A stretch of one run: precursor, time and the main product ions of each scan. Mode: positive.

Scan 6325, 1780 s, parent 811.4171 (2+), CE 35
> 665.9662|125
> 679.7971|303
> 680.5120|285
> 722.7669|125
> 736.6003|999
> 737.5651|238
> 787.7951|101
> 788.6015|143
> 793.2841|78
> 801.8443|69
> 994.4514|44
> 1065.5374|81
> 1066.5497|50
> 1164.5471|166
> 1165.6188|105
> 1166.5961|58
> 1221.4628|53
> 1222.5364|55

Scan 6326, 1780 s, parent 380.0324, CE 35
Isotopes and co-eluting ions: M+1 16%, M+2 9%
> 310.1829|23
> 311.8878|999
> 339.0890|12

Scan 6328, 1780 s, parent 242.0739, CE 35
> 102.0892|239
> 134.9971|75
> 155.8187|84
> 174.0749|115
> 184.0692|75
> 188.1798|204
> 194.0348|103
> 197.2457|103
> 197.9900|365
> 200.9848|999
> 203.9673|557
> 205.9287|405
> 210.0632|71
> 215.1442|134
> 218.9974|99
> 224.1824|620
> 226.0240|231
> 227.0416|257

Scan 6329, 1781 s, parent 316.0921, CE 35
> 185.0383|317
> 219.1855|195
> 232.2104|135
> 245.2683|133
> 257.1647|129
> 261.0464|196
> 269.0565|193
> 270.1741|600
> 271.0045|250
> 273.0028|999
> 274.8376|695
> 285.8541|236
> 287.7216|995
> 298.2947|917
> 300.0517|186
> 302.2175|286
> 304.0563|681
> 307.9865|174

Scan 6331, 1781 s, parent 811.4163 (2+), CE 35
> 666.0945|133
> 679.8181|296
> 680.5298|350
> 722.6093|170
> 728.1185|52
> 736.5494|999
> 737.5233|220
> 787.8247|101
> 788.6178|148
> 793.1611|91
> 794.0430|50
> 801.7419|59
> 1065.5117|55
> 1066.5100|56
> 1164.5437|191
> 1165.5693|102
> 1221.5300|81
> 1222.5920|44

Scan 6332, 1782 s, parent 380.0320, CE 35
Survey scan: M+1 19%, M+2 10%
> 310.0709|14
> 311.8879|999

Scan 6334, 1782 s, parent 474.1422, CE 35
> 309.7183|24
> 311.2846|20
> 384.2033|35
> 385.0270|34
> 386.0352|116
> 386.9841|84
> 388.0273|21
> 389.1577|22
> 393.1866|18
> 411.4315|22
> 427.9993|176
> 432.4138|77
> 433.0388|999
> 450.9471|18
> 455.8928|27
> 456.9025|46
> 458.0093|70
> 458.9612|56

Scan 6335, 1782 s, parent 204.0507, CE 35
> 130.9515|78
> 132.9597|124
> 158.9552|132
> 160.1464|147
> 161.1993|173
> 162.0783|82
> 163.0745|101
> 166.0941|186
> 167.0202|80
> 168.2175|103
> 172.1068|120
> 173.9627|97
> 175.9798|873
> 176.9882|999
> 182.9381|305
> 185.1143|188
> 194.2040|118
> 196.2191|143

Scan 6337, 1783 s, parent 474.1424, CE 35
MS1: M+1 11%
> 301.9930|23
> 312.1249|12
> 346.0930|12
> 368.3073|11
> 384.9710|23
> 386.1406|32
> 387.2300|16
> 388.2026|14
> 427.9353|61
> 431.1319|13
> 432.9817|999
> 455.5119|17
> 456.3829|20
> 458.1075|18

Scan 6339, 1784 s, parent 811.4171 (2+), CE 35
> 666.0475|127
> 680.1116|545
> 681.1002|110
> 722.3953|61
> 723.0856|200
> 724.8316|38
> 728.1284|49
> 736.5807|999
> 737.4897|221
> 787.8272|82
> 788.5348|123
> 793.2167|90
> 801.6489|61
> 1065.5110|75
> 1066.3992|51
> 1164.6007|177
> 1165.6179|91
> 1221.5806|56

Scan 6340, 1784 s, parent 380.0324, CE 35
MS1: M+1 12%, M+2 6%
> 310.0217|14
> 311.9379|999

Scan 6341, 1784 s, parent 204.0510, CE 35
> 117.0229|45
> 122.9578|121
> 131.9015|25
> 140.0228|160
> 156.1241|36
> 162.2094|133
> 164.1542|39
> 168.1114|167
> 169.0238|195
> 170.1613|75
> 175.9242|999
> 177.0985|520
> 179.1116|35
> 187.8378|44
> 189.1191|85
> 194.0137|59
> 195.2189|40
> 196.0638|34

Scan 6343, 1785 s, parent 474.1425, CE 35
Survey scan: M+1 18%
> 301.9590|14
> 386.1383|11
> 427.9713|76
> 432.9933|999
> 455.2430|13
> 456.1282|18
> 458.1309|11

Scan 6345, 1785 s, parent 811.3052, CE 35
> 308.1540|47
> 389.1334|52
> 433.0599|60
> 666.0266|169
> 680.0727|677
> 681.0403|311
> 722.7440|370
> 723.4315|130
> 725.2347|55
> 728.0747|68
> 736.3881|999
> 737.0690|866
> 788.1088|258
> 789.0817|81
> 792.8626|91
> 793.6055|148
> 794.4481|54
> 802.1464|53

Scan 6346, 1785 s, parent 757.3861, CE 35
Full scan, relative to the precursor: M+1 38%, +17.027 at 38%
> 331.3699|578
> 431.0022|320
> 464.9828|261
> 467.4017|354
> 508.1826|404
> 509.0672|254
> 541.2051|663
> 585.1995|326
> 593.5709|803
> 595.0847|857
> 627.0369|416
> 636.9355|369
> 692.0380|623
> 711.1504|380
> 729.1905|445
> 738.8198|999
> 739.5057|320
> 747.9900|807

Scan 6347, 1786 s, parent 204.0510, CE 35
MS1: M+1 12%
> 119.1189|118
> 133.0819|254
> 140.1142|180
> 161.0765|259
> 166.1912|170
> 166.9889|120
> 168.1177|184
> 169.0740|224
> 176.0797|999
> 176.9370|776
> 179.0360|288
> 184.9352|237
> 186.0662|117
> 188.1612|216
> 189.1987|128
> 192.1034|146
> 194.1523|213
> 194.8796|169

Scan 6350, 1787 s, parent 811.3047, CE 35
> 389.1411|44
> 433.1642|40
> 666.0726|146
> 666.9149|33
> 680.1025|485
> 681.1592|142
> 722.3358|92
> 723.0937|266
> 725.0233|60
> 727.6378|50
> 736.5756|999
> 737.5065|119
> 766.4980|20
> 788.0812|156
> 788.8106|43
> 793.2874|63
> 794.0759|44
> 801.7440|47

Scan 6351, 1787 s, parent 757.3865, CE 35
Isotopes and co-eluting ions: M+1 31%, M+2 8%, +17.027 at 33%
> 253.2689|316
> 269.9028|344
> 379.0779|526
> 433.4818|275
> 531.1456|142
> 540.7499|137
> 568.0293|768
> 569.8895|500
> 594.9595|999
> 626.8571|149
> 645.0707|192
> 663.3079|154
> 669.1767|277
> 670.8454|186
> 694.5454|222
> 706.1492|166
> 713.0143|574
> 739.2877|209

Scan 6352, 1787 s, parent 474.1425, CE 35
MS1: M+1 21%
> 195.1481|22
> 255.9074|21
> 301.8716|160
> 312.0072|24
> 352.4136|23
> 385.2325|53
> 386.2456|87
> 387.1092|92
> 388.2873|84
> 409.0121|45
> 425.0686|21
> 427.9362|999
> 433.0910|148
> 442.4458|29
> 455.7565|55
> 456.4179|58
> 457.8372|30
> 458.9263|29

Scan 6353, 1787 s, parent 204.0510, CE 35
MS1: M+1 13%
> 95.1051|179
> 120.9562|161
> 133.1134|136
> 138.1075|169
> 139.9555|232
> 147.1450|489
> 160.0183|191
> 161.1786|90
> 166.2175|126
> 168.2066|448
> 169.1892|267
> 176.0421|999
> 177.0393|905
> 178.9935|84
> 184.9189|176
> 186.1994|228
> 189.1589|87
> 194.0336|205

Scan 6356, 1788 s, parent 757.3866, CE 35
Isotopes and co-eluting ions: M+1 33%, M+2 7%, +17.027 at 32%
> 216.9272|195
> 244.8744|122
> 314.0324|162
> 361.4049|127
> 512.3600|169
> 518.2092|153
> 530.7032|142
> 551.0898|195
> 585.0949|258
> 590.7991|177
> 595.0096|247
> 608.2134|149
> 666.6025|175
> 671.1906|999
> 703.4219|282
> 713.0434|180
> 738.4125|190
> 739.3127|328

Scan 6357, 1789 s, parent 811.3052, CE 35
> 389.2137|45
> 433.0380|54
> 665.8347|114
> 666.5602|91
> 680.0598|516
> 681.1489|226
> 722.4398|171
> 723.2457|287
> 725.0822|105
> 728.4493|51
> 736.5869|999
> 737.4921|205
> 766.9208|40
> 787.7952|121
> 788.6120|119
> 793.2399|54
> 793.9191|39
> 801.8581|59

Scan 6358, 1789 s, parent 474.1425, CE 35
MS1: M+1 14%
> 225.1512|15
> 239.7801|11
> 302.0633|35
> 303.3450|13
> 343.1764|17
> 385.2318|14
> 386.1175|24
> 388.0969|20
> 427.9351|203
> 432.9471|999
> 451.7289|11
> 455.3010|16
> 456.1974|25
> 457.3312|15
> 459.2395|10

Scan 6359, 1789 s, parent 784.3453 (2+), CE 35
> 343.1611|57
> 381.7922|42
> 478.3337|34
> 508.9224|38
> 530.1957|56
> 594.2553|90
> 594.9360|999
> 595.7479|94
> 596.4006|51
> 621.0440|70
> 653.3935|36
> 680.9241|80
> 765.5659|37
> 766.4252|83
> 810.3657|57
> 811.0273|893
> 811.8731|56
> 1188.6156|104

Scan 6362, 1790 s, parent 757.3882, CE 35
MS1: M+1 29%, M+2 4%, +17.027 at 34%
> 272.8445|151
> 333.2240|151
> 402.9440|146
> 509.0878|172
> 530.4996|357
> 546.0147|199
> 585.6476|221
> 589.9012|239
> 594.4149|999
> 626.5296|215
> 632.3019|532
> 670.9941|321
> 682.8248|406
> 711.0355|281
> 713.1520|590
> 715.8425|134
> 739.2376|749
> 742.1285|300

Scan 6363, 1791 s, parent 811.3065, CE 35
> 389.1016|82
> 433.0512|69
> 666.0404|221
> 680.1266|864
> 681.0980|251
> 722.4323|202
> 723.1545|429
> 725.0518|160
> 727.6818|87
> 728.5059|64
> 736.2803|900
> 737.0498|999
> 737.9692|50
> 788.1336|341
> 788.9344|74
> 792.8633|61
> 793.6002|109
> 802.1124|50

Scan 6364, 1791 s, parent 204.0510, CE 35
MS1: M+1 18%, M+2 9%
> 105.1024|90
> 107.0347|224
> 116.0169|66
> 118.1330|182
> 132.1489|120
> 151.0616|51
> 155.9137|67
> 162.1039|150
> 166.0435|357
> 167.0033|581
> 168.0878|144
> 169.0037|283
> 175.9492|752
> 176.9886|999
> 183.0812|429
> 186.0506|282
> 192.9765|80
> 194.8738|289

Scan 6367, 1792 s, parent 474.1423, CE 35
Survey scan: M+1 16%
> 301.8975|28
> 306.1462|11
> 309.8613|10
> 347.0862|13
> 385.1183|16
> 386.0136|31
> 387.0000|20
> 388.3062|11
> 414.4175|11
> 427.8339|183
> 432.4300|93
> 433.0468|999
> 449.4656|14
> 455.1525|21
> 456.2098|54
> 458.1811|25
> 459.0761|17

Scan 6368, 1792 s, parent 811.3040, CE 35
> 308.2464|26
> 456.2725|22
> 665.7513|78
> 666.5034|77
> 680.0991|475
> 681.0472|166
> 722.7291|220
> 723.5181|60
> 725.0519|32
> 727.7198|21
> 728.5155|26
> 736.5912|999
> 737.5502|124
> 788.1714|194
> 789.1304|38
> 793.3002|58
> 794.0944|43
> 801.6758|53

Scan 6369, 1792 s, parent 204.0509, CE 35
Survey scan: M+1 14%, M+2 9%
> 108.9975|92
> 130.9727|160
> 131.9983|60
> 134.0337|50
> 139.8450|343
> 158.1665|71
> 163.0948|105
> 168.9807|165
> 174.1167|115
> 176.0488|999
> 177.0843|751
> 179.2089|91
> 182.8093|203
> 184.1640|346
> 185.8694|163
> 187.0592|194
> 192.1761|747
> 195.1894|459

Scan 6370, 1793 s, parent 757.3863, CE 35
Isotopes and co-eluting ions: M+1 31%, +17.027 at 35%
> 267.0481|146
> 324.9938|169
> 379.0045|999
> 463.9933|169
> 466.3937|169
> 476.9637|203
> 532.1081|162
> 546.9044|192
> 587.9442|184
> 592.4448|306
> 595.1540|179
> 626.4916|158
> 655.9413|139
> 671.2383|534
> 695.1988|392
> 697.0275|428
> 713.1909|912
> 739.0213|556

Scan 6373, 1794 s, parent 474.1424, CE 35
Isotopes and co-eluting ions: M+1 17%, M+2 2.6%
> 301.8261|14
> 303.0411|12
> 310.0509|10
> 311.9833|11
> 368.1515|10
> 385.1479|23
> 386.0455|31
> 387.1561|18
> 427.3983|32
> 428.1469|81
> 432.9456|999
> 455.3145|11
> 456.0376|39
> 457.9996|12

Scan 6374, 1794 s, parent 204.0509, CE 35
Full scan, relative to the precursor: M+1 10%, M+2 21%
> 123.0858|40
> 133.1604|139
> 138.0047|116
> 140.0491|57
> 159.9622|42
> 161.1177|91
> 161.9871|172
> 163.1667|227
> 165.9499|56
> 167.1537|177
> 173.9083|78
> 174.9605|42
> 176.0410|999
> 177.0504|298
> 185.1913|127
> 186.0676|108
> 186.9258|66
> 188.0352|43

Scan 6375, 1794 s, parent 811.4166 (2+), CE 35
> 665.7884|61
> 666.4692|68
> 680.0767|425
> 681.0469|146
> 722.6583|172
> 723.4544|43
> 727.7369|55
> 736.6182|999
> 737.4703|191
> 788.1274|190
> 789.1240|55
> 793.6685|67
> 801.7831|70
> 1065.5870|68
> 1066.4934|43
> 1164.5289|182
> 1165.5472|111
> 1221.5688|52

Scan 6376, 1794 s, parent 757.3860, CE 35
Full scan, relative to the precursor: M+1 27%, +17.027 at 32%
> 443.4302|399
> 450.4865|286
> 517.0079|305
> 558.6117|659
> 574.1314|504
> 585.5841|264
> 595.1196|999
> 613.3242|230
> 632.2327|309
> 647.2650|389
> 650.2950|221
> 671.2619|686
> 680.3588|255
> 690.3976|263
> 697.1663|247
> 711.1909|364
> 713.4611|517
> 722.3308|304

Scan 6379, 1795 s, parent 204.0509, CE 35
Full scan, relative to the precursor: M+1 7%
> 133.0649|171
> 138.1180|120
> 140.0977|163
> 147.9316|96
> 162.9157|156
> 166.0171|242
> 168.1880|378
> 169.0074|187
> 170.0925|106
> 173.8227|85
> 174.8869|140
> 176.0316|999
> 176.8169|796
> 179.0591|82
> 180.9810|91
> 187.2405|133
> 192.0718|483
> 192.9793|130

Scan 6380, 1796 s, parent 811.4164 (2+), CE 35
> 666.1058|197
> 680.0596|734
> 680.8813|145
> 722.4211|126
> 723.0345|110
> 727.7767|89
> 736.3492|999
> 737.0368|979
> 788.1841|279
> 793.2681|127
> 794.1074|93
> 801.6682|105
> 994.4102|71
> 1065.5125|140
> 1066.4795|67
> 1164.5574|293
> 1165.5610|183
> 1221.6354|120

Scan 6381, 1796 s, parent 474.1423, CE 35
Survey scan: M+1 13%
> 309.8983|38
> 311.9303|36
> 346.0538|21
> 353.2480|21
> 368.9291|30
> 385.0945|54
> 386.1142|82
> 386.9395|67
> 414.0262|32
> 425.3022|28
> 427.4916|23
> 428.0949|146
> 428.8533|20
> 432.9713|999
> 455.3116|29
> 456.2768|30
> 458.2584|76
> 459.4118|23

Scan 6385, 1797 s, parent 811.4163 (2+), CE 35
> 665.8406|79
> 666.5573|73
> 680.0760|518
> 681.0203|94
> 722.3815|80
> 723.1681|86
> 727.6569|48
> 736.5636|999
> 737.5779|192
> 788.1444|177
> 793.0837|64
> 801.7147|71
> 1065.4828|76
> 1066.5344|45
> 1164.5583|159
> 1165.5881|95
> 1221.6005|63
> 1222.4783|47

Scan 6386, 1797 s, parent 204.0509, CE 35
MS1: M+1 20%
> 113.8566|46
> 123.1381|185
> 133.1643|62
> 144.1569|112
> 145.1259|35
> 157.9646|62
> 159.9293|53
> 167.0860|59
> 168.1664|276
> 169.0509|287
> 176.0242|999
> 176.9792|444
> 178.9468|138
> 180.9401|56
> 186.0208|69
> 189.0188|72
> 193.0266|57
> 194.1120|99

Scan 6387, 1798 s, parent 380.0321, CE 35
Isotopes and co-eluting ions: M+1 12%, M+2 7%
> 310.0947|10
> 311.8803|999
> 339.0469|12

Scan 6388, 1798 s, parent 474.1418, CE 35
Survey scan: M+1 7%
> 191.1469|74
> 309.7438|71
> 311.0115|43
> 312.1802|90
> 384.9610|156
> 386.0406|475
> 387.0873|136
> 403.7918|44
> 417.3420|38
> 427.0786|51
> 428.0044|424
> 433.0373|999
> 438.3275|37
> 455.5349|99
> 456.1493|212
> 457.9405|368
> 458.8720|160
> 465.4138|43

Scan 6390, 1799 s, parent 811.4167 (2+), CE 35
> 666.0148|110
> 680.1095|476
> 681.0679|66
> 722.6508|126
> 727.7692|38
> 736.6101|999
> 737.5497|146
> 788.0392|191
> 789.0213|45
> 793.6936|59
> 802.1239|36
> 994.4179|38
> 1065.4897|51
> 1164.5229|138
> 1165.5610|120
> 1166.5981|36
> 1221.5580|60
> 1222.6074|33

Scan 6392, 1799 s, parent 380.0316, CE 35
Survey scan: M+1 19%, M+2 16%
> 310.0516|18
> 311.8747|999
> 339.0484|11

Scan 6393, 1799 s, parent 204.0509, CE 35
> 116.0362|127
> 130.0321|216
> 131.9964|208
> 138.0509|160
> 142.0959|141
> 160.0517|329
> 162.1311|566
> 162.9411|520
> 166.2016|215
> 167.1510|256
> 169.1859|203
> 170.0157|135
> 174.0358|256
> 176.1186|999
> 177.0827|835
> 179.1397|386
> 182.9013|170
> 189.2183|174

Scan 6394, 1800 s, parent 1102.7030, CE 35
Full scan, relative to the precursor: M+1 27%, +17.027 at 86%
> 339.2417|62
> 485.3394|152
> 486.2934|135
> 505.2441|67
> 536.2752|53
> 607.3177|112
> 608.3861|137
> 647.3174|190
> 648.3862|305
> 665.2740|713
> 666.3597|999
> 892.4836|95
> 893.4045|87
> 971.4983|86
> 1043.5116|56
> 1044.4517|290
> 1084.0009|109
> 1084.6965|418

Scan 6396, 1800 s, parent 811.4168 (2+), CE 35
> 666.0601|117
> 680.0790|493
> 681.0162|109
> 722.3226|69
> 723.0935|72
> 736.5746|999
> 737.5919|162
> 787.8121|90
> 788.5978|118
> 793.1769|56
> 794.0028|63
> 801.7825|50
> 1065.5054|60
> 1066.5215|37
> 1164.5262|179
> 1165.6046|89
> 1221.5708|49
> 1222.5833|41

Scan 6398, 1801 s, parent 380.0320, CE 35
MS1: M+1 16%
> 309.9843|18
> 311.1820|125
> 311.9601|999
> 339.1442|17

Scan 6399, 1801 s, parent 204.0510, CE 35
> 117.8801|51
> 124.9580|49
> 157.9645|106
> 163.1604|136
> 166.1106|95
> 167.0208|43
> 168.0469|127
> 169.0202|30
> 172.1638|107
> 173.9742|192
> 176.0429|999
> 177.0816|432
> 179.1584|72
> 180.8498|52
> 188.0609|66
> 189.8741|46
> 191.8951|32
> 196.1841|76

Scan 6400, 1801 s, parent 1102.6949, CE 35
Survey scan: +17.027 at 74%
> 339.2532|68
> 485.2728|214
> 486.2830|180
> 487.2428|95
> 514.1851|70
> 607.3490|130
> 647.3550|266
> 648.4197|193
> 665.3081|999
> 666.3585|741
> 892.3392|109
> 893.4070|87
> 971.4930|87
> 989.0396|70
> 1043.8657|122
> 1044.5566|258
> 1083.7518|113
> 1084.7803|410

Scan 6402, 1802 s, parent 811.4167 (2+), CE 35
> 666.0954|117
> 680.0739|498
> 680.9811|92
> 722.3543|51
> 723.0596|77
> 736.5843|999
> 737.4938|163
> 788.1744|151
> 793.2515|85
> 793.9398|41
> 801.6696|75
> 994.4362|44
> 1065.4741|66
> 1066.5300|52
> 1164.5632|159
> 1165.5298|97
> 1221.5703|63
> 1222.6260|50

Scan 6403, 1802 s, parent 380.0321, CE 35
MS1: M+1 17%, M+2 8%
> 310.1257|14
> 311.2303|105
> 311.9612|999
> 339.0720|16

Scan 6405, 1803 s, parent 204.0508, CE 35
> 91.9386|51
> 94.0777|73
> 126.0860|95
> 134.0867|71
> 147.1505|77
> 158.9214|74
> 159.8117|62
> 163.0134|313
> 166.0267|154
> 167.1091|113
> 169.0299|233
> 173.9216|111
> 175.9580|999
> 177.0264|859
> 183.1695|223
> 186.1448|128
> 189.0767|318
> 201.2428|47

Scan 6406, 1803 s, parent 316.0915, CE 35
> 133.0196|82
> 186.2056|104
> 255.2719|226
> 261.0814|557
> 272.2330|270
> 273.2308|294
> 281.2035|134
> 284.7153|217
> 285.8488|267
> 287.9771|999
> 292.9582|127
> 293.7961|119
> 297.3213|163
> 298.1999|811
> 300.9595|142
> 303.0860|87
> 306.8378|345
> 308.0600|266

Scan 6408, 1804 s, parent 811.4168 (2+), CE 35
> 665.8688|80
> 666.5099|82
> 680.0988|481
> 681.0808|99
> 722.5943|142
> 727.8921|63
> 736.5811|999
> 737.3743|158
> 788.0879|168
> 789.0306|50
> 793.6065|63
> 801.7847|66
> 994.5256|45
> 1065.4469|69
> 1066.5496|39
> 1164.4976|185
> 1165.5291|87
> 1221.6129|76

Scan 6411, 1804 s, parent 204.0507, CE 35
> 133.9975|147
> 138.0324|177
> 139.9967|110
> 145.0715|137
> 159.9616|136
> 160.8712|171
> 162.1671|150
> 163.0713|189
> 166.0170|119
> 166.8496|238
> 168.9898|157
> 170.7975|77
> 174.0840|139
> 175.9625|999
> 177.0274|707
> 183.1643|159
> 184.0723|123
> 195.0510|183

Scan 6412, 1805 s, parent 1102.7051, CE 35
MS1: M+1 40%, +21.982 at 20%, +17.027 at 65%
> 485.2277|340
> 486.2704|164
> 487.2788|68
> 607.1898|115
> 608.2885|107
> 647.2369|293
> 648.3326|217
> 665.2484|966
> 666.2844|999
> 891.3248|60
> 892.3025|97
> 893.4568|75
> 971.5598|67
> 989.5203|55
> 1043.9362|160
> 1044.6528|100
> 1083.5544|141
> 1084.6008|384

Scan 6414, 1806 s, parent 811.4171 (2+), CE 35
> 666.0908|123
> 679.8173|266
> 680.4886|280
> 722.3561|81
> 723.0100|67
> 727.6306|52
> 736.6075|999
> 737.5134|189
> 788.0772|183
> 793.2227|80
> 794.0578|43
> 802.0530|77
> 994.5021|46
> 1065.4988|56
> 1066.5480|50
> 1164.5247|168
> 1165.5934|85
> 1221.5986|56

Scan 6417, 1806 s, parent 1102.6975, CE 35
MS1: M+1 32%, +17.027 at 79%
> 339.3240|71
> 485.2577|164
> 486.2766|192
> 487.4371|63
> 607.2944|109
> 608.3590|85
> 647.1589|213
> 648.3593|308
> 665.2410|740
> 666.3611|999
> 892.4354|147
> 893.4872|69
> 971.5101|62
> 989.3418|98
> 1043.6311|53
> 1044.4683|265
> 1084.0793|160
> 1084.7371|298

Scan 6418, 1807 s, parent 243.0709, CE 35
> 143.0649|67
> 179.8841|160
> 187.0983|210
> 199.0848|507
> 200.1714|219
> 201.9107|999
> 204.8892|135
> 207.2362|112
> 212.2441|456
> 219.2752|71
> 220.8270|256
> 222.0520|227
> 223.1524|105
> 224.2444|299
> 225.2343|688
> 227.1917|215
> 227.9524|58
> 234.0394|152

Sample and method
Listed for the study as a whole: Allium tuberosum, Allium fistulosum x Allium tuberosum, Allium fistulosum, blank sample
Instrument: LTQ-FT (Thermo Fisher Scientific)
Sample: tissue: leaf; organism: Allium tuberosum; cultivar: Kinumidori
Project: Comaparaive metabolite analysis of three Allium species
